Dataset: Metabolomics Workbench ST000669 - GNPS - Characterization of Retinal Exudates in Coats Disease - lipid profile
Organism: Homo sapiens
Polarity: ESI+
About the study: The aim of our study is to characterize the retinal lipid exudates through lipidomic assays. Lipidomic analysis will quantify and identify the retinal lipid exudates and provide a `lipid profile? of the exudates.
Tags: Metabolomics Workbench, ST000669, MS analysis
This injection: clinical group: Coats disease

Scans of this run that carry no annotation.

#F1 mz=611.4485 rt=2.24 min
• 594.4797 (9)
• 576.4608 (8)
• 569.4455 (9)
• 551.4305 (88)
• 373.2291 (3)
• 355.2161 (12)
• 313.2053 (23)
• 296.1969 (3)
• 295.1934 (100)
• 279.2303 (3)

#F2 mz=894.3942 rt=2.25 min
• 894.3956 (100)
• 656.1665 (34)
• 638.1549 (72)
• 594.1652 (11)
• 521.1380 (6)
• 498.1487 (2)

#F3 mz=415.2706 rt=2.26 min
• 373.2198 (3)
• 355.2162 (19)
• 313.2049 (21)
• 296.1977 (4)
• 295.1945 (100)

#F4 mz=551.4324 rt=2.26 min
• 551.4327 (88)
• 534.2813 (77)
• 533.2681 (6)
• 413.1946 (6)
• 313.2071 (28)
• 295.1951 (100)
• 264.1313 (6)
• 237.1647 (8)
• 120.0898 (13)
• 119.0859 (18)

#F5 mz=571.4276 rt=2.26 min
• 571.4340 (100)
• 554.4261 (3)
• 512.1708 (8)
• 511.3178 (7)
• 511.1888 (13)
• 460.0084 (5)
• 455.1402 (4)
• 453.1754 (3)
• 445.9941 (3)
• 372.2315 (3)

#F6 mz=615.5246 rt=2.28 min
• 580.5012 (23)
• 557.1617 (73)
• 556.1710 (100)
• 555.4261 (21)
• 337.2351 (35)
• 309.2768 (23)
• 299.2603 (57)
• 299.1897 (30)
• 281.2469 (80)
• 263.2377 (25)

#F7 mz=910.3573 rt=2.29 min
• 910.3583 (100)
• 907.4493 (1)
• 893.5731 (1)
• 672.1331 (16)
• 654.4671 (5)
• 654.1205 (30)
• 653.4629 (3)
• 616.1763 (1)
• 610.1365 (2)
• 307.2638 (3)

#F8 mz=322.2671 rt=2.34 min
• 322.2701 (100)
• 305.2674 (12)
• 287.2352 (1)
• 262.9775 (8)
• 235.1814 (37)
• 151.0785 (3)
• 99.0454 (1)
• 81.0760 (2)

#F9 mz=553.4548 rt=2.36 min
• 551.5046 (4)
• 544.8699 (31)
• 493.3234 (4)
• 419.1866 (4)
• 353.3057 (3)
• 309.2776 (100)
• 263.1496 (5)
• 177.1113 (4)
• 133.0868 (4)
• 89.0598 (5)

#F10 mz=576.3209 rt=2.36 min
• 576.3186 (65)
• 567.8846 (20)
• 567.3776 (20)
• 559.3758 (7)
• 531.2838 (14)
• 310.2811 (68)
• 309.2765 (100)
• 133.0859 (7)
• 119.0869 (9)
• 88.1130 (13)

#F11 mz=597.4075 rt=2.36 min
• 597.4083 (100)
• 588.8970 (17)
• 579.4993 (4)
• 579.2247 (2)
• 537.2895 (3)
• 510.3554 (2)
• 309.2780 (52)
• 177.1105 (2)
• 133.0861 (4)
• 89.0622 (2)

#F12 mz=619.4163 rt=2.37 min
• 619.4231 (100)
• 610.9167 (9)
• 610.8958 (6)
• 610.8768 (4)
• 559.3625 (5)
• 559.3394 (3)
• 336.1777 (3)
• 321.2090 (6)
• 309.2781 (63)
• 88.1124 (10)

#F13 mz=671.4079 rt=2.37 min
• 671.4154 (100)
• 616.1803 (22)
• 611.4910 (13)
• 611.4557 (28)
• 611.4106 (13)
• 551.4298 (62)
• 551.3137 (8)
• 355.2150 (15)
• 313.2041 (28)
• 295.1923 (75)

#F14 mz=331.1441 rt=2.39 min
• 331.1461 (100)
• 314.1533 (42)
• 236.1160 (25)
• 235.1593 (13)
• 235.1481 (41)
• 225.0663 (20)
• 220.1234 (91)
• 206.0900 (16)
• 149.0222 (31)
• 91.0550 (25)

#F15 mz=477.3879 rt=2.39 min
• 477.3940 (100)
• 459.3906 (37)
• 459.1931 (13)
• 441.3783 (20)
• 441.3487 (13)
• 418.2041 (13)
• 297.1288 (15)
• 295.1970 (23)
• 193.0999 (13)
• 59.0631 (14)

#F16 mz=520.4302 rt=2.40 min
• 503.4077 (100)
• 503.2286 (14)
• 485.4012 (20)
• 479.2054 (8)
• 478.1909 (17)
• 467.3862 (20)
• 460.1831 (9)
• 433.1456 (24)
• 377.0908 (11)
• 321.0285 (6)

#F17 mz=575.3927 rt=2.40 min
• 575.3947 (100)
• 566.8832 (21)
• 557.4538 (5)
• 543.3831 (3)
• 533.3469 (2)
• 515.3427 (7)
• 323.2819 (3)
• 309.2784 (74)
• 133.0862 (5)
• 89.0620 (2)

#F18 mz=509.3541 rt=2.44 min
• 509.3611 (100)
• 500.8428 (32)
• 500.8162 (5)
• 360.2097 (3)
• 309.2795 (89)
• 184.0734 (4)
• 177.1137 (3)
• 133.0866 (4)
• 104.1080 (5)
• 89.0622 (4)

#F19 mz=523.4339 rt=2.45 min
• 505.4280 (100)
• 487.4257 (11)
• 487.4017 (11)
• 481.2359 (16)
• 469.3997 (19)
• 463.2213 (40)
• 421.2223 (13)
• 403.2127 (97)
• 345.2889 (12)
• 59.0634 (17)

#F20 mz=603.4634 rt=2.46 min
• 603.4642 (80)
• 585.2023 (3)
• 559.2258 (3)
• 559.1902 (2)
• 339.2207 (19)
• 321.2087 (100)
• 291.1078 (5)

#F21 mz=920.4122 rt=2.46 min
• 920.4076 (100)
• 656.1649 (26)
• 638.1550 (54)
• 594.1663 (8)
• 521.1323 (4)
• 498.1496 (1)

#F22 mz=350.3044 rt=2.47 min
• 350.3050 (100)
• 333.3027 (15)
• 333.2836 (15)
• 298.2368 (5)
• 151.0971 (38)
• 133.0863 (5)
• 121.0942 (2)
• 89.0597 (6)
• 79.0580 (2)
• 57.0725 (3)

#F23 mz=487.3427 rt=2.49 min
• 487.3449 (100)
• 478.8275 (27)
• 349.1846 (4)
• 309.2785 (97)
• 305.1578 (3)
• 199.0981 (4)
• 155.0714 (4)
• 146.9771 (3)
• 133.0874 (6)
• 89.0612 (3)

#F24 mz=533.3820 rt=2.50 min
• 533.3873 (100)
• 524.8775 (23)
• 477.1729 (7)
• 474.3049 (4)
• 474.2713 (9)
• 473.2713 (5)
• 309.2784 (92)
• 237.1622 (5)
• 120.0900 (5)
• 119.0854 (7)

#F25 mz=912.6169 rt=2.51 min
• 912.6210 (100)
• 895.5959 (11)
• 309.2782 (18)

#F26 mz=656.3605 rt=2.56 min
• 639.3086 (100)
• 638.3074 (4)
• 583.2473 (34)
• 582.2442 (10)
• 527.1857 (7)
• 526.1813 (3)

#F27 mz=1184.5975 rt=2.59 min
• 1184.5912 (41)
• 637.3058 (4)
• 548.2970 (14)
• 547.3563 (3)
• 546.3540 (3)
• 531.2725 (100)
• 411.1777 (3)
• 397.2000 (6)
• 307.1162 (2)
• 119.0853 (3)

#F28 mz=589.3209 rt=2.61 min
• 589.3262 (100)
• 529.2387 (1)
• 529.2113 (3)
• 529.1186 (1)
• 59.0629 (17)

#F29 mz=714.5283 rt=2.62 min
• 714.5316 (100)
• 697.5053 (11)
• 672.1402 (3)
• 655.3168 (2)
• 654.4659 (2)
• 654.1241 (4)
• 654.1041 (2)
• 638.3088 (5)
• 582.2256 (2)
• 283.2628 (37)

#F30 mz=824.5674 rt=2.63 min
• 824.5679 (100)
• 821.9313 (1)
• 807.5441 (17)
• 659.2874 (3)
• 569.3986 (1)
• 309.2782 (30)
• 155.0724 (1)

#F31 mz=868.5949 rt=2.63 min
• 868.5932 (100)
• 865.8113 (1)
• 851.5641 (12)
• 654.3307 (1)
• 638.3018 (1)
• 637.2996 (3)
• 309.2774 (23)
• 287.1508 (1)
• 155.0715 (1)
• 133.0865 (1)

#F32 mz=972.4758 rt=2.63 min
• 972.4763 (23)
• 654.3269 (31)
• 638.3051 (4)
• 637.2994 (100)
• 581.2397 (15)

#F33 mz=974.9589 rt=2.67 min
• 974.9581 (81)
• 966.4428 (5)
• 659.2846 (68)
• 655.3286 (4)
• 654.3301 (19)
• 640.3096 (6)
• 639.3084 (11)
• 638.3057 (16)
• 637.3038 (100)
• 581.2416 (14)

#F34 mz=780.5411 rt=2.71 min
• 780.5392 (100)
• 763.5167 (19)
• 720.2934 (2)
• 675.4532 (1)
• 637.2978 (3)
• 581.2379 (4)
• 525.1835 (3)
• 393.0835 (1)
• 337.0232 (1)
• 309.2789 (33)

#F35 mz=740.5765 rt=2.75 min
• 723.5216 (36)
• 441.3562 (2)
• 353.3052 (4)
• 309.2790 (100)
• 177.1123 (3)
• 133.0864 (5)

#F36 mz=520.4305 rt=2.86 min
• 503.4102 (100)
• 485.3958 (15)
• 478.2103 (3)
• 467.3857 (18)
• 279.2343 (13)
• 277.2157 (4)
• 251.1984 (7)
• 240.1641 (5)
• 239.1618 (9)
• 223.1707 (5)

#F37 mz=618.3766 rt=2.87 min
• 618.3779 (100)
• 616.2024 (3)
• 559.1659 (29)
• 558.3525 (2)
• 558.1584 (4)
• 557.1609 (2)
• 531.2706 (6)
• 500.1595 (6)
• 119.0860 (2)
• 88.1128 (52)

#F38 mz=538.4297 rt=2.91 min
• 538.4304 (44)
• 521.4121 (46)
• 520.3638 (9)
• 503.4072 (9)
• 467.3882 (3)
• 391.3604 (3)
• 283.2633 (100)
• 184.0729 (26)
• 104.1077 (6)

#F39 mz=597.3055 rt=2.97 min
• 597.3002 (100)
• 579.5074 (7)
• 579.4523 (7)
• 562.5014 (14)
• 562.4781 (9)
• 537.2765 (29)
• 455.1334 (10)
• 403.2058 (9)
• 165.0921 (5)
• 59.0630 (13)

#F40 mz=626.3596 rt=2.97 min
• 626.3568 (100)
• 614.1785 (5)
• 609.4471 (11)
• 609.4232 (6)
• 609.3966 (6)
• 433.3950 (14)
• 432.3874 (11)
• 283.2641 (38)
• 165.0900 (7)
• 88.1127 (25)

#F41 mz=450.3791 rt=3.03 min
• 450.3827 (7)
• 433.3468 (37)
• 433.2500 (4)
• 433.2039 (24)
• 283.2616 (100)
• 217.0988 (5)
• 155.0702 (3)
• 59.0619 (3)

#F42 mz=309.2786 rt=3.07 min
• 309.2806 (100)
• 227.1790 (9)
• 222.9014 (6)
• 222.7971 (1)
• 135.1183 (3)
• 97.1011 (3)
• 55.0610 (2)

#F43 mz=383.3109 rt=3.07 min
• 383.3149 (100)
• 341.2407 (4)
• 341.2236 (10)
• 323.2252 (55)
• 322.9977 (3)
• 309.2043 (7)
• 271.1640 (3)
• 254.9478 (3)
• 218.9535 (1)
• 145.0984 (2)

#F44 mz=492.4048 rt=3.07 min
• 475.2949 (100)
• 474.3262 (15)
• 419.2398 (58)
• 418.3077 (13)
• 373.2351 (30)
• 363.1779 (28)
• 338.3461 (14)
• 320.3264 (19)
• 251.0373 (18)
• 102.1303 (35)

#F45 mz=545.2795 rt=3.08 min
• 545.2757 (69)
• 485.1196 (19)
• 435.1653 (100)
• 415.2191 (4)
• 355.2859 (5)
• 321.2342 (13)
• 273.1874 (14)
• 247.1604 (4)
• 228.9997 (40)
• 183.0432 (14)

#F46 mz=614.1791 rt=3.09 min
• 614.1798 (100)
• 597.5099 (1)
• 579.5037 (4)
• 561.4770 (1)
• 555.1633 (14)
• 554.2594 (1)
• 496.1580 (1)
• 469.1549 (1)
• 299.2631 (1)
• 281.2450 (5)

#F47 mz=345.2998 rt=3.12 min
• 345.3029 (27)
• 328.0804 (22)
• 327.2866 (100)
• 271.2661 (9)
• 262.9810 (7)
• 253.2514 (29)
• 95.0874 (8)
• 85.1021 (5)
• 71.0876 (11)
• 57.0743 (7)

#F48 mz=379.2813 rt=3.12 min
• 379.2782 (100)
• 356.2134 (3)
• 338.2018 (53)
• 256.9572 (3)
• 214.9485 (4)

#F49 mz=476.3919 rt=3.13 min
• 476.3922 (17)
• 459.3637 (28)
• 309.2774 (100)

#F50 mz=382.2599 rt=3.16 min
• 382.2575 (51)
• 341.2332 (13)
• 323.2244 (100)
• 323.2030 (7)
• 322.1209 (4)
• 321.1123 (2)
• 111.1159 (3)

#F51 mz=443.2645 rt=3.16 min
• 443.2661 (20)
• 401.2578 (4)
• 383.2462 (20)
• 359.2390 (2)
• 341.2347 (21)
• 327.2227 (6)
• 324.2292 (3)
• 323.2259 (100)
• 309.2096 (26)

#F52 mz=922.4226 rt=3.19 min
• 922.4243 (100)
• 656.1681 (23)
• 638.1591 (55)
• 594.1675 (6)
• 521.1406 (3)

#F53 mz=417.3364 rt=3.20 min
• 400.3459 (100)
• 400.2279 (23)
• 399.3238 (42)
• 382.3786 (11)
• 364.3707 (15)
• 353.3120 (7)
• 299.2521 (27)
• 299.1435 (7)
• 282.2509 (29)
• 189.1255 (5)

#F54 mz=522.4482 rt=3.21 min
• 522.4427 (27)
• 505.4196 (100)
• 505.3839 (11)
• 487.4090 (26)
• 481.2110 (11)
• 469.4041 (19)
• 361.3013 (9)
• 311.2850 (29)
• 310.2856 (19)
• 309.2755 (17)

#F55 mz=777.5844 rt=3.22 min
• 777.5765 (21)
• 616.1845 (2)
• 616.1603 (2)
• 433.2895 (100)
• 367.2808 (80)

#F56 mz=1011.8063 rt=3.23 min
• 1011.7991 (59)
• 951.7860 (11)
• 951.7570 (7)
• 951.7108 (4)
• 727.5387 (12)
• 667.5145 (100)
• 383.2500 (2)
• 309.2097 (3)

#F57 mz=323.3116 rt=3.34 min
• 323.3125 (100)
• 305.3033 (1)
• 262.9796 (2)
• 236.1835 (1)
• 159.0326 (1)
• 98.9755 (1)

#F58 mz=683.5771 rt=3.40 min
• 683.5848 (10)
• 666.3448 (7)
• 660.3367 (5)
• 641.1873 (3)
• 623.1845 (14)
• 622.1639 (3)
• 506.1664 (5)
• 399.2550 (15)
• 367.2803 (60)
• 339.2863 (100)

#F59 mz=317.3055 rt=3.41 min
• 300.1345 (21)
• 299.1374 (80)
• 287.1366 (14)
• 283.1070 (22)
• 274.9761 (13)
• 256.9653 (100)
• 255.1084 (42)
• 241.1000 (13)
• 212.0942 (18)
• 98.9760 (21)

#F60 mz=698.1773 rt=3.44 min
• 698.1727 (61)
• 656.1638 (52)
• 638.1552 (100)
• 612.1847 (3)
• 594.1651 (27)
• 594.1369 (4)
• 579.1406 (6)
• 521.1353 (18)
• 498.1530 (5)
• 311.2933 (6)

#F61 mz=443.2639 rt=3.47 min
• 443.2592 (22)
• 383.2809 (4)
• 383.2621 (17)
• 383.2416 (15)
• 357.0071 (5)
• 341.2465 (9)
• 341.2306 (15)
• 339.0037 (22)
• 327.2155 (5)
• 323.2246 (100)

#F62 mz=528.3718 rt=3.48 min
• 528.3775 (36)
• 511.4106 (5)
• 511.3398 (100)
• 511.3094 (9)
• 493.3296 (4)
• 431.3788 (6)
• 245.0479 (27)
• 165.0888 (7)
• 137.0704 (8)
• 125.1345 (5)

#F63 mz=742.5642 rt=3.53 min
• 742.5644 (100)
• 725.5378 (10)
• 725.5092 (2)
• 656.1544 (4)
• 638.1570 (9)
• 627.5303 (1)
• 594.1739 (3)
• 413.2603 (2)
• 311.2929 (36)
• 133.0834 (2)

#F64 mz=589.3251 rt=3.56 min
• 589.3229 (100)
• 572.4323 (2)
• 572.3986 (2)
• 571.4451 (1)
• 571.3961 (4)
• 545.2015 (1)
• 529.1848 (2)
• 529.1198 (2)
• 104.1044 (1)
• 59.0633 (19)

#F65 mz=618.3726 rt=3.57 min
• 618.3738 (100)
• 559.1620 (91)
• 558.1702 (12)
• 545.1525 (8)
• 500.1577 (6)
• 500.1397 (5)
• 499.1530 (9)
• 498.1385 (5)
• 228.2639 (4)
• 88.1133 (21)

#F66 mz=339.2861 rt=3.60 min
• 339.2851 (100)
• 322.1163 (14)
• 279.0956 (4)
• 279.0346 (6)
• 274.9721 (4)
• 256.9644 (15)
• 219.0524 (8)
• 219.0176 (19)
• 158.9962 (29)
• 98.9746 (13)

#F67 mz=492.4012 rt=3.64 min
• 492.4038 (27)
• 475.2956 (16)
• 419.2341 (10)
• 411.0951 (4)
• 363.1703 (17)
• 307.1053 (5)
• 251.0460 (5)
• 163.0140 (5)
• 102.1287 (100)
• 60.0829 (3)

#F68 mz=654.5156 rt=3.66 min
• 654.5112 (67)
• 637.4805 (13)
• 637.3014 (100)
• 581.2806 (3)
• 581.2405 (20)
• 525.1934 (2)
• 525.1747 (4)
• 393.0875 (4)
• 353.1815 (3)
• 311.2938 (48)

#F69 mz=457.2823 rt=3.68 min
• 457.2823 (81)
• 416.2748 (14)
• 415.2941 (9)
• 397.2854 (51)
• 397.2549 (10)
• 341.2350 (18)
• 337.2437 (12)
• 323.2280 (100)
• 285.1681 (16)
• 173.0422 (11)

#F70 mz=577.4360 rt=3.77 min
• 577.4430 (100)
• 560.4748 (22)
• 559.4760 (6)
• 542.4672 (5)
• 541.4522 (2)
• 524.4458 (2)
• 478.2004 (1)
• 391.3556 (2)
• 280.2358 (2)
• 279.2311 (3)

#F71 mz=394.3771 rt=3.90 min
• 394.3712 (52)
• 377.3247 (45)
• 377.2692 (12)
• 271.9389 (23)
• 195.1218 (33)
• 152.0315 (17)
• 151.0287 (41)
• 150.0259 (32)
• 149.0249 (38)
• 59.0627 (100)

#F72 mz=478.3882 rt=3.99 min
• 478.3863 (39)
• 461.3711 (2)
• 460.1841 (4)
• 450.1990 (2)
• 311.2938 (4)
• 88.1134 (100)

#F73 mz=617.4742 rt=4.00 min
• 617.4686 (100)
• 615.2000 (4)
• 558.1630 (68)
• 557.1571 (4)
• 499.1527 (10)
• 498.1374 (3)
• 321.2354 (4)
• 319.2220 (7)

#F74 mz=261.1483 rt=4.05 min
• 201.0570 (14)
• 178.0045 (13)
• 160.0353 (17)
• 160.0011 (43)
• 158.9995 (58)
• 158.0049 (9)
• 141.0071 (4)
• 139.9984 (24)
• 99.9792 (28)
• 98.9764 (100)

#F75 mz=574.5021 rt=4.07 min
• 574.4938 (29)
• 557.4675 (88)
• 539.4612 (31)
• 521.4532 (14)
• 465.4268 (51)
• 437.4316 (100)
• 419.4229 (41)
• 401.4127 (14)
• 297.2785 (4)
• 185.1504 (4)

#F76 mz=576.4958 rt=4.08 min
• 576.4881 (56)
• 559.4664 (100)
• 541.4589 (16)
• 523.4447 (6)
• 467.4369 (4)
• 447.3485 (5)
• 439.4392 (5)
• 421.4259 (4)
• 375.3217 (3)
• 279.2307 (39)

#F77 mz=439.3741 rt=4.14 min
• 439.3787 (40)
• 422.3589 (27)
• 398.2931 (100)
• 397.2960 (32)
• 379.3449 (22)
• 281.2473 (71)
• 256.9574 (26)
• 240.1574 (30)
• 239.1490 (34)
• 214.9531 (41)

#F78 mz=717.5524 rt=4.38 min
• 717.5486 (100)
• 700.3641 (4)
• 699.5484 (4)
• 699.4855 (4)
• 621.4110 (3)
• 616.1644 (3)
• 463.3268 (24)
• 445.3155 (2)
• 184.0722 (43)
• 124.9962 (2)

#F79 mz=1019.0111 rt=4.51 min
• 1019.0104 (19)
• 681.6802 (85)
• 344.3491 (100)
• 343.3486 (4)

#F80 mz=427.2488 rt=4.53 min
• 427.2506 (100)
• 321.3147 (3)
• 263.0526 (8)
• 261.0728 (3)
• 247.0610 (9)
• 194.9887 (9)
• 192.9691 (8)
• 179.0030 (32)
• 164.9880 (25)
• 88.1105 (4)

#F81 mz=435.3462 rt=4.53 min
• 435.3452 (69)
• 418.1617 (100)
• 417.3399 (27)
• 405.2224 (7)
• 376.2925 (8)
• 374.9256 (6)
• 309.2041 (7)
• 263.2033 (9)
• 229.0054 (7)
• 125.0621 (6)

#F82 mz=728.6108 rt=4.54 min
• 728.6182 (3)
• 391.2833 (100)
• 279.1590 (12)
• 261.1460 (5)
• 167.0336 (12)
• 149.0232 (37)
• 113.1326 (3)

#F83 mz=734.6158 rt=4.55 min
• 734.6236 (52)
• 616.1711 (8)
• 415.3025 (17)
• 397.3995 (9)
• 397.2905 (100)
• 396.3917 (8)
• 285.1679 (11)
• 184.0720 (7)
• 173.0419 (5)
• 59.0627 (2)

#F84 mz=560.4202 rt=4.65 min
• 560.4191 (100)
• 543.4282 (3)
• 446.9552 (8)
• 441.3194 (7)
• 370.3446 (1)
• 369.3551 (3)
• 256.2660 (1)
• 223.0926 (3)
• 99.0423 (1)
• 88.1131 (19)

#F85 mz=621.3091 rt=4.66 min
• 621.3047 (100)
• 565.2448 (25)
• 509.1829 (40)
• 453.1208 (13)
• 433.1529 (4)
• 397.0597 (3)
• 335.1769 (9)
• 279.1142 (9)
• 271.2053 (6)
• 223.0520 (9)

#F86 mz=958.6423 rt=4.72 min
• 958.6332 (31)
• 621.3036 (100)
• 565.2441 (11)
• 509.1817 (9)
• 335.1761 (3)

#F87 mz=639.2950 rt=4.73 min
• 622.3083 (100)
• 566.2485 (36)
• 565.2458 (8)
• 510.1870 (32)
• 509.1850 (18)
• 454.1264 (11)
• 453.1223 (7)
• 336.1814 (9)
• 335.1779 (7)
• 279.1154 (7)

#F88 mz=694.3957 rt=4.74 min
• 694.3931 (100)
• 621.3159 (10)
• 579.5303 (31)
• 509.1791 (2)
• 338.3415 (1)
• 184.0745 (2)
• 74.0981 (15)

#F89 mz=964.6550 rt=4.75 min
• 964.6470 (100)
• 645.3264 (22)
• 627.3157 (51)
• 626.3116 (1)
• 621.3122 (2)
• 344.3493 (3)

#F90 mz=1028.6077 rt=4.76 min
• 1028.6062 (13)
• 638.3352 (36)
• 621.3085 (100)
• 565.2464 (8)
• 509.1838 (5)
• 391.2853 (2)

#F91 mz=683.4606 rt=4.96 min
• 683.4600 (100)
• 624.4291 (4)
• 623.4496 (3)
• 623.3141 (20)
• 623.1881 (2)
• 622.3069 (5)
• 567.2512 (3)
• 511.1885 (3)
• 500.4417 (2)
• 59.0625 (6)

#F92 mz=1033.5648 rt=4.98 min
• 1033.5575 (100)
• 643.2888 (86)
• 413.2651 (47)

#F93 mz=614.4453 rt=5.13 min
• 614.4485 (100)
• 555.3788 (42)
• 555.1681 (5)
• 496.1589 (2)
• 369.3489 (1)
• 338.3513 (1)
• 104.1068 (2)

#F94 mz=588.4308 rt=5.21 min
• 586.6465 (3)
• 529.3633 (100)
• 529.3315 (12)
• 485.3294 (9)
• 469.3633 (9)
• 441.3103 (4)
• 427.2971 (2)
• 413.2977 (8)
• 104.1075 (3)

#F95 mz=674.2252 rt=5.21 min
• 674.2235 (17)
• 616.2178 (2)
• 616.1746 (91)
• 614.1741 (100)
• 557.1642 (5)
• 557.1284 (3)
• 555.1667 (3)
• 184.0717 (6)

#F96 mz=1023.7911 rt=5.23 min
• 1023.7924 (100)
• 1015.2064 (5)
• 1015.1663 (6)
• 697.5229 (73)
• 676.5446 (4)
• 675.5401 (91)
• 638.4504 (11)
• 309.2794 (5)
• 307.2667 (5)
• 184.0721 (14)

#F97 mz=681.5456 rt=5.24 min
• 681.5508 (100)
• 679.3813 (1)
• 622.4756 (39)
• 498.4825 (24)
• 492.4784 (1)
• 474.4623 (3)
• 468.4806 (1)
• 468.4638 (1)

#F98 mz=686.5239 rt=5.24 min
• 686.5287 (46)
• 676.5471 (3)
• 675.5405 (100)
• 645.2874 (4)
• 638.4528 (43)
• 625.3135 (2)
• 622.4951 (4)
• 514.4567 (37)
• 492.4833 (3)
• 184.0738 (47)

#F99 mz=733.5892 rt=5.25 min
• 733.5828 (26)
• 675.5392 (100)
• 615.1874 (3)
• 184.0728 (37)

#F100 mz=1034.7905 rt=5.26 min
• 1034.7916 (70)
• 698.5208 (6)
• 697.5207 (100)
• 644.3033 (4)
• 638.4448 (20)
• 616.1660 (12)
• 514.4594 (6)
• 413.2648 (2)

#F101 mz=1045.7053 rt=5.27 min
• 1045.7144 (100)
• 1037.7010 (2)
• 1037.1987 (10)
• 698.5231 (1)
• 697.5444 (1)
• 697.5166 (2)
• 616.1818 (4)
• 583.2430 (2)
• 309.2798 (8)
• 307.2622 (6)

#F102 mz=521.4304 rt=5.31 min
• 521.4290 (100)
• 504.3839 (3)
• 503.4034 (3)
• 479.2044 (10)
• 461.3011 (2)
• 451.2081 (7)
• 420.2842 (9)
• 420.2574 (6)
• 88.1138 (2)
• 59.0628 (53)

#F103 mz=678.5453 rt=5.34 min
• 678.5507 (100)
• 660.5458 (2)
• 618.1791 (20)
• 617.1815 (2)
• 559.1812 (1)
• 187.0840 (2)
• 186.0780 (8)
• 185.0770 (12)
• 184.0731 (29)
• 125.0012 (1)

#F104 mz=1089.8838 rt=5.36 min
• 1089.8884 (4)
• 1081.2216 (3)
• 724.5402 (11)
• 723.5378 (100)
• 664.4628 (8)
• 309.2803 (2)

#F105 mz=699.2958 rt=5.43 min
• 697.5343 (29)
• 697.5112 (30)
• 675.5391 (23)
• 664.4621 (22)
• 657.1681 (46)
• 640.4579 (93)
• 639.1573 (100)
• 516.4641 (64)
• 514.4581 (21)
• 184.0730 (61)

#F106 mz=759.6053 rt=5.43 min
• 701.5538 (100)
• 699.5295 (3)
• 184.0731 (36)

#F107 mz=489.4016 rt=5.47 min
• 489.4054 (100)
• 431.3549 (11)
• 428.3629 (2)
• 205.1198 (1)
• 167.0797 (2)
• 59.0641 (18)

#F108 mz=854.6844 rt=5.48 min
• 854.6762 (9)
• 837.5412 (4)
• 577.5174 (25)
• 429.3718 (31)
• 408.3112 (5)
• 391.2838 (100)
• 279.1593 (9)
• 261.1499 (4)
• 167.0346 (7)
• 149.0238 (19)

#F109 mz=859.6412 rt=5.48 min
• 859.6360 (36)
• 799.5203 (5)
• 469.3631 (14)
• 413.2658 (100)

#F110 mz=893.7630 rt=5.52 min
• 893.7564 (11)
• 447.3812 (11)
• 430.3736 (2)
• 429.3720 (100)
• 165.0911 (4)

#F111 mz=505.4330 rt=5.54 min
• 505.4359 (40)
• 447.3773 (10)
• 59.0626 (100)

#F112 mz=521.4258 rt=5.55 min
• 521.4291 (100)
• 504.3236 (5)
• 461.1789 (4)
• 429.3718 (11)
• 130.1603 (3)
• 59.0628 (98)

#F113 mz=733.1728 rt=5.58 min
• 733.1752 (100)
• 727.8312 (5)
• 727.5021 (24)
• 721.8300 (3)
• 615.1777 (4)
• 614.1587 (2)
• 310.2828 (3)
• 309.2787 (61)
• 184.0739 (3)
• 133.0862 (5)

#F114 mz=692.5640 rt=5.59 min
• 692.5651 (100)
• 674.5486 (1)
• 632.1678 (2)
• 577.5150 (1)
• 339.2904 (1)
• 187.0797 (2)
• 186.0780 (10)
• 185.0763 (13)
• 184.0738 (29)
• 125.0002 (1)

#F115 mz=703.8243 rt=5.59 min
• 703.8287 (7)
• 698.1517 (4)
• 685.5536 (3)
• 309.2797 (12)
• 186.0782 (13)
• 185.0770 (30)
• 184.0739 (100)
• 125.0000 (2)

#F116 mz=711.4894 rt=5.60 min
• 652.4637 (100)
• 528.4737 (60)
• 146.9819 (2)

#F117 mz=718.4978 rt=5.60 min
• 718.4995 (100)
• 712.8189 (19)
• 712.5374 (5)
• 711.5340 (4)
• 616.1650 (6)
• 520.3334 (3)
• 309.2782 (58)
• 265.2542 (3)
• 184.0744 (7)
• 133.0865 (5)

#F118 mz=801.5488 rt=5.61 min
• 801.5446 (53)
• 784.5214 (26)
• 728.4605 (5)
• 219.1737 (100)
• 203.1436 (5)
